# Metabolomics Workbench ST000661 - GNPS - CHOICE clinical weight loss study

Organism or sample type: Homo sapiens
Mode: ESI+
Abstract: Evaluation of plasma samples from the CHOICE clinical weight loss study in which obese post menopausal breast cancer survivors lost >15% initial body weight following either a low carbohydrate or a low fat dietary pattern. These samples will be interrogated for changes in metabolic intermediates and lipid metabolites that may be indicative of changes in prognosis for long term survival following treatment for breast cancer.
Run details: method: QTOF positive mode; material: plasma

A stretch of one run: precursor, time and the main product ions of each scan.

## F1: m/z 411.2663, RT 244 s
(175.0142,8)
(217.0184,100)
(231.0793,4)
(355.2035,8)
(355.2170,5)
(411.2657,14)

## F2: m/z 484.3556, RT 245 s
(175.0153,10)
(231.0766,6)
(231.0857,13)
(355.2053,55)
(411.2650,100)
(467.3256,4)

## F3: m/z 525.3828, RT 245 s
(59.0633,14)
(437.4351,3)
(516.2609,3)
(523.7154,12)
(525.3798,100)

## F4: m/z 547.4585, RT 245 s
(292.2008,6)
(303.2301,8)
(393.3946,17)
(427.0061,23)
(427.0258,5)
(530.4367,100)

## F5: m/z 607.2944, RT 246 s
(217.0197,76)
(413.1084,5)
(413.2670,100)
(607.2974,56)

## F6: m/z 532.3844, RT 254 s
(125.1091,7)
(129.0566,12)
(195.0320,9)
(351.2649,11)
(352.2538,6)
(532.3846,100)

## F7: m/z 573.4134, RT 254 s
(59.0654,12)
(116.9711,11)
(195.0354,100)
(443.2300,8)
(486.3539,4)
(556.4620,9)

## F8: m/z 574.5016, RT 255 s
(149.1295,14)
(195.0363,19)
(199.1690,7)
(227.2027,7)
(339.3512,7)
(363.3487,6)
(401.4094,20)
(419.4215,49)
(437.4353,100)
(445.3470,8)
(465.4247,53)
(521.4576,14)
(539.4276,9)
(539.4644,53)
(557.4529,37)
(557.4723,60)
(557.5090,7)

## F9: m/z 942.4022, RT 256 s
(116.9719,5)
(195.0344,100)
(644.0121,43)
(748.3712,35)

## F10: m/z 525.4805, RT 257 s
(59.0624,6)
(137.1414,9)
(184.0710,7)
(251.2358,8)
(331.2466,27)
(419.4351,25)
(432.0829,15)
(437.4320,100)
(507.4109,11)

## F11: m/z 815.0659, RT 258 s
(427.0117,44)
(445.0243,4)
(603.0283,100)
(621.0390,99)
(797.0596,51)
(815.0708,36)

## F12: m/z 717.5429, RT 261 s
(86.0959,2)
(184.0735,34)
(195.0355,3)
(463.3294,12)
(523.3710,2)
(573.3983,3)
(574.4015,7)
(657.2081,3)
(657.3166,8)
(657.4287,3)
(676.3214,5)
(699.4697,2)
(699.5499,7)
(700.5446,2)
(717.5500,100)

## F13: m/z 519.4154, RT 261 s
(59.0693,5)
(195.0359,13)
(501.3588,100)

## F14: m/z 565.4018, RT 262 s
(195.0355,27)
(310.9984,6)
(329.0086,14)
(371.0543,100)
(565.4042,18)

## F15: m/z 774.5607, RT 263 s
(184.0734,28)
(756.5535,74)
(774.5609,100)

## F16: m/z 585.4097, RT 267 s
(116.9722,11)
(195.0365,48)
(372.0558,2)
(583.5408,2)
(585.4152,100)

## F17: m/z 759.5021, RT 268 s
(177.1257,7)
(184.0728,84)
(185.0771,5)
(219.1739,87)
(371.0457,5)
(729.4244,6)
(742.4957,4)
(759.5000,100)

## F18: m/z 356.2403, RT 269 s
(58.0734,5)
(162.9468,8)
(222.0388,4)
(262.2602,12)
(322.3171,10)
(322.3391,4)
(339.3473,100)
(347.2374,14)
(356.2432,44)

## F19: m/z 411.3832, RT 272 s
(67.0574,11)
(81.0722,6)
(109.1025,100)
(127.1130,22)
(217.0171,85)
(267.2676,7)
(393.3719,20)
(411.3831,81)

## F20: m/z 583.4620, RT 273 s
(116.9682,18)
(134.9792,4)
(147.0196,5)
(195.0364,80)
(297.1191,10)
(329.0059,7)
(371.0545,88)
(389.0592,33)
(565.0763,13)
(583.4672,100)

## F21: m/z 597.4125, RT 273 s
(195.0378,1)
(317.1811,12)
(541.1402,2)
(597.4180,100)

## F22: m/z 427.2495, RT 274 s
(147.1179,12)
(164.9861,20)
(179.0009,27)
(180.9731,2)
(193.0472,2)
(194.9954,4)
(195.0348,4)
(217.0171,6)
(229.0048,4)
(232.9962,21)
(247.0676,15)
(261.0797,10)
(366.9374,5)
(427.2540,100)

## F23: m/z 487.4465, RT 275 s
(59.0638,14)
(121.1047,20)
(137.1032,11)
(195.0318,13)
(293.2058,63)
(427.2447,19)
(427.2593,38)
(427.2826,38)
(469.3636,100)

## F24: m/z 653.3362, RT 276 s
(447.1749,28)
(597.1256,41)
(597.2756,15)
(653.3342,100)

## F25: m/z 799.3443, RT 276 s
(195.0359,35)
(217.0174,64)
(393.0402,5)
(411.0459,100)
(587.0564,37)
(605.0757,26)
(605.3195,11)
(605.3452,5)
(781.0782,14)
(799.3483,69)

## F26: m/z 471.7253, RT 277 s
(270.2415,64)
(271.2483,100)

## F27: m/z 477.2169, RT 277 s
(205.0441,4)
(213.1664,4)
(215.1424,10)
(223.0534,18)
(271.2069,21)
(279.1170,27)
(305.0322,16)
(335.1771,57)
(361.0970,38)
(417.1591,100)

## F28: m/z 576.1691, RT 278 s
(315.0463,5)
(315.0571,10)
(463.0485,41)
(463.0828,10)
(479.0823,84)
(520.1050,100)
(576.1715,87)

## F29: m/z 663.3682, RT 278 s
(184.0731,42)
(185.0783,27)
(509.1836,52)
(521.2599,7)
(565.2468,14)
(605.3311,7)
(605.3536,35)
(621.3184,93)
(622.3181,100)

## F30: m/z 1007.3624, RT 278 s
(479.0777,4)
(643.2827,5)
(696.4178,5)
(895.2253,37)
(895.2669,5)
(951.2484,6)
(951.2651,2)
(951.3018,27)
(1007.3568,100)

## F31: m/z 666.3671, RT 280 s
(509.1846,12)
(565.2473,8)
(621.3103,100)
(666.3685,93)

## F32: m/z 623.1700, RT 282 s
(223.0511,25)
(224.0548,16)
(271.2059,9)
(272.2089,10)
(279.1151,14)
(280.1179,16)
(335.1754,10)
(336.1802,14)
(337.1844,9)
(434.1571,11)
(435.1605,9)
(454.1273,31)
(455.1295,23)
(509.1855,19)
(510.1889,73)
(511.1919,100)
(566.2502,40)
(567.2549,77)

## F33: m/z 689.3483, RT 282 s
(69.0466,19)
(69.0648,3)
(184.0718,3)
(215.1489,4)
(223.0497,12)
(224.0594,6)
(272.2123,2)
(279.1131,3)
(397.0545,5)
(434.1536,3)
(454.1312,7)
(455.1208,3)
(511.1924,3)
(623.3068,2)
(623.3290,11)
(629.3181,8)
(647.2974,5)
(689.3480,100)

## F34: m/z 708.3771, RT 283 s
(87.0576,1)
(88.0774,12)
(88.1205,1)
(184.0740,1)
(335.1766,1)
(433.1637,1)
(453.1322,2)
(509.1841,5)
(565.2579,1)
(566.2612,1)
(621.3130,14)
(622.3292,1)
(708.3787,100)

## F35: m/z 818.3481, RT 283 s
(116.9697,6)
(195.0353,56)
(196.0390,25)
(197.0415,11)
(818.3470,100)

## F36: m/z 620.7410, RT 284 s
(215.1431,6)
(223.0517,16)
(271.2060,10)
(279.1164,12)
(279.1442,4)
(335.1753,25)
(397.0579,4)
(433.1531,11)
(453.1226,29)
(509.1857,100)
(565.2493,78)
(566.2523,5)

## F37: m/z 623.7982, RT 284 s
(223.0527,19)
(224.0569,12)
(272.2076,7)
(273.2096,7)
(279.1130,8)
(280.1169,13)
(335.1768,6)
(336.1804,11)
(337.1861,9)
(398.0636,6)
(434.1606,9)
(435.1627,11)
(454.1242,15)
(455.1269,20)
(510.1863,38)
(511.1883,100)
(566.2529,15)
(567.2525,64)

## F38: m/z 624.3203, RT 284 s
(223.0508,2)
(224.0546,2)
(225.0581,2)
(272.2072,1)
(280.1178,2)
(281.1205,2)
(336.1818,2)
(337.1808,2)
(435.1562,2)
(454.1296,2)
(455.1282,4)
(456.1296,4)
(510.1873,3)
(511.1917,10)
(512.1927,15)
(567.2548,6)
(568.2554,14)
(624.3185,100)

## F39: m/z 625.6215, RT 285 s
(215.1467,4)
(223.0508,11)
(225.0564,5)
(279.1152,8)
(281.1180,4)
(335.1786,6)
(436.1694,4)
(453.1234,13)
(456.1270,9)
(457.1335,5)
(509.1829,40)
(511.1923,10)
(512.1924,23)
(513.1945,20)
(565.2481,100)
(568.2592,7)
(569.2565,20)

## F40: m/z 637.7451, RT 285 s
(335.1763,6)
(453.1187,7)
(509.1848,25)
(565.2460,28)
(621.3102,100)

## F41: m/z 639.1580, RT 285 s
(453.1242,4)
(454.1258,5)
(509.1850,12)
(510.1881,22)
(565.2447,7)
(566.2499,17)
(621.3101,20)
(622.3129,100)

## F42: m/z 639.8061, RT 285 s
(454.1250,5)
(509.1844,7)
(510.1877,22)
(566.2504,18)
(622.3129,100)

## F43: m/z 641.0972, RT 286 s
(510.1895,12)
(511.1913,11)
(567.2559,22)
(623.3146,100)
(624.3179,39)

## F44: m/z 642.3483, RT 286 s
(336.1802,5)
(455.1216,4)
(512.1949,12)
(513.1963,16)
(568.2553,6)
(569.2606,9)
(624.3304,8)
(625.3196,100)
(642.3486,12)

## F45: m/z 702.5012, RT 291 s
(184.0743,26)
(267.0015,3)
(281.0509,4)
(341.0147,5)
(355.0701,9)
(371.1055,7)
(371.1259,2)
(429.0858,5)
(445.1223,5)
(702.5080,100)

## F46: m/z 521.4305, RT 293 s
(59.0625,21)
(59.0702,4)
(59.0780,4)
(84.0826,7)
(116.9679,11)
(147.0220,9)
(184.0777,3)
(195.0419,10)
(417.1563,10)
(521.4265,100)

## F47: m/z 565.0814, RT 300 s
(195.0355,31)
(310.9961,6)
(329.0087,16)
(371.0543,100)
(565.0813,7)

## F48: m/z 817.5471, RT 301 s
(163.1121,6)
(179.1075,12)
(184.0713,2)
(195.0374,3)
(196.0385,2)
(219.1750,31)
(364.1873,5)
(470.2295,12)
(526.2899,12)
(576.2747,5)
(582.3528,6)
(632.3325,13)
(638.4442,2)
(688.3958,35)
(697.5048,1)
(744.4594,21)
(800.5184,17)
(817.5457,100)

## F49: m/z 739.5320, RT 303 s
(184.0742,10)
(185.0798,2)
(186.0743,2)
(545.3936,2)
(556.4631,14)
(556.5168,3)
(616.3987,2)
(622.4856,6)
(638.4584,12)
(680.4653,15)
(680.4854,19)
(681.5569,8)
(737.1762,3)
(739.5321,100)

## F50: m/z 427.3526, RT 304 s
(57.0723,6)
(83.0858,6)
(111.1154,2)
(165.0868,10)
(165.0962,16)
(189.0922,19)
(191.1039,22)
(217.0168,10)
(219.1385,6)
(232.9906,30)
(289.2122,3)
(406.7306,4)
(427.3545,100)

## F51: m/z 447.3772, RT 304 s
(116.9673,4)
(195.0357,38)
(253.0895,60)
(357.2549,23)
(407.2955,33)
(429.3945,42)
(447.3754,100)

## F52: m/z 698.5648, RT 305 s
(514.4586,11)
(515.4634,64)
(638.4514,10)
(639.4549,100)

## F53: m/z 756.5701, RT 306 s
(177.1631,10)
(184.0737,28)
(245.2198,9)
(297.2498,5)
(339.3312,8)
(515.4500,28)
(545.5046,55)
(639.4603,49)
(697.5203,13)
(698.5324,100)
(726.4941,16)

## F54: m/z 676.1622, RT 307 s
(125.0003,6)
(184.0737,100)
(185.0772,5)
(616.1728,6)
(657.5375,6)

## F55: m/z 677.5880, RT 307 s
(184.0737,100)
(185.0765,36)
(186.0783,15)

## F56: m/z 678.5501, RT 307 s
(184.0736,31)
(185.0761,12)
(186.0784,10)
(678.5514,100)

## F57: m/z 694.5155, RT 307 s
(280.2652,2)
(474.4655,8)
(474.4939,2)
(492.4815,11)
(579.5379,45)
(628.4074,2)
(664.9784,8)
(694.5206,100)

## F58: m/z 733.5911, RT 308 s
(184.0725,57)
(414.3034,7)
(675.5473,100)
(733.5857,64)

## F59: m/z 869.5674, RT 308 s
(184.0740,23)
(675.5456,100)
(869.5685,12)

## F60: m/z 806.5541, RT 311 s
(184.0733,21)
(550.3498,2)
(606.4125,1)
(660.4597,2)
(661.4666,25)
(689.4625,1)
(690.4688,3)
(693.4577,1)
(706.4624,2)
(724.5455,1)
(747.4893,1)
(760.5455,1)
(806.5576,100)

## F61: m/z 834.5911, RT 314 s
(184.0726,11)
(236.2376,5)
(474.4588,3)
(492.4799,24)
(492.5301,2)
(510.4739,2)
(510.4929,4)
(540.4749,32)
(664.4523,2)
(664.4719,12)
(675.4489,2)
(723.5425,12)
(816.5834,31)
(834.5953,100)

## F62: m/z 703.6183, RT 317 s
(184.0733,100)
(185.0764,35)
(186.0777,15)

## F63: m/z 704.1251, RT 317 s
(124.9993,4)
(184.0730,100)
(185.0763,30)
(186.0772,19)

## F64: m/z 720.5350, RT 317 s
(184.0703,2)
(184.0819,1)
(262.2510,1)
(280.2725,2)
(461.7897,2)
(500.4808,13)
(500.5130,1)
(518.4937,9)
(621.3335,2)
(629.0004,1)
(650.4225,2)
(654.4038,2)
(654.4309,1)
(680.4224,2)
(691.0049,8)
(695.4807,2)
(718.2462,2)
(720.5344,100)

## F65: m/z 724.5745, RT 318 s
(540.4747,12)
(541.4785,65)
(664.4686,11)
(665.4705,100)

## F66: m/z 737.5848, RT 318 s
(184.0738,51)
(540.4876,4)
(541.4789,31)
(543.3977,5)
(665.4709,16)
(679.5129,5)
(737.5767,100)

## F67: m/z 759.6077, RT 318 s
(184.0733,41)
(701.5586,100)

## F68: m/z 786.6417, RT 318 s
(86.0990,4)
(184.0724,45)
(350.1761,4)
(715.5593,8)
(726.5554,5)
(728.5034,8)
(745.5312,4)
(768.5598,9)
(784.0726,3)
(786.6489,100)

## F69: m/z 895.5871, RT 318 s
(184.0732,20)
(701.5598,100)
(895.5942,19)

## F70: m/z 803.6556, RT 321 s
(184.0733,37)
(185.0783,2)
(744.4703,2)
(800.9981,2)
(803.6651,100)

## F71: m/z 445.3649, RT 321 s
(81.0721,8)
(95.0909,7)
(137.1288,11)
(139.0759,11)
(165.0535,12)
(289.2866,15)
(319.2274,4)
(403.3848,14)
(417.3815,28)
(445.3652,100)

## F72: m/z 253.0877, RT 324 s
(59.0639,46)
(116.9685,81)
(134.9789,6)
(195.0358,100)
(253.0902,9)

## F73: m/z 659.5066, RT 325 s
(262.2500,7)
(500.4820,53)
(518.4954,100)
(598.4652,15)
(641.4973,5)
(641.5167,14)

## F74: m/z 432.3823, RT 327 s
(116.9678,5)
(117.9727,3)
(134.9789,9)
(165.0903,7)
(166.0944,4)
(167.0665,4)
(167.0969,6)
(168.0722,5)
(195.0363,19)
(196.0427,4)
(220.1427,3)
(237.0834,25)
(238.0858,15)
(238.1034,5)
(278.1070,4)
(414.3760,13)
(415.2643,5)
(432.3839,100)
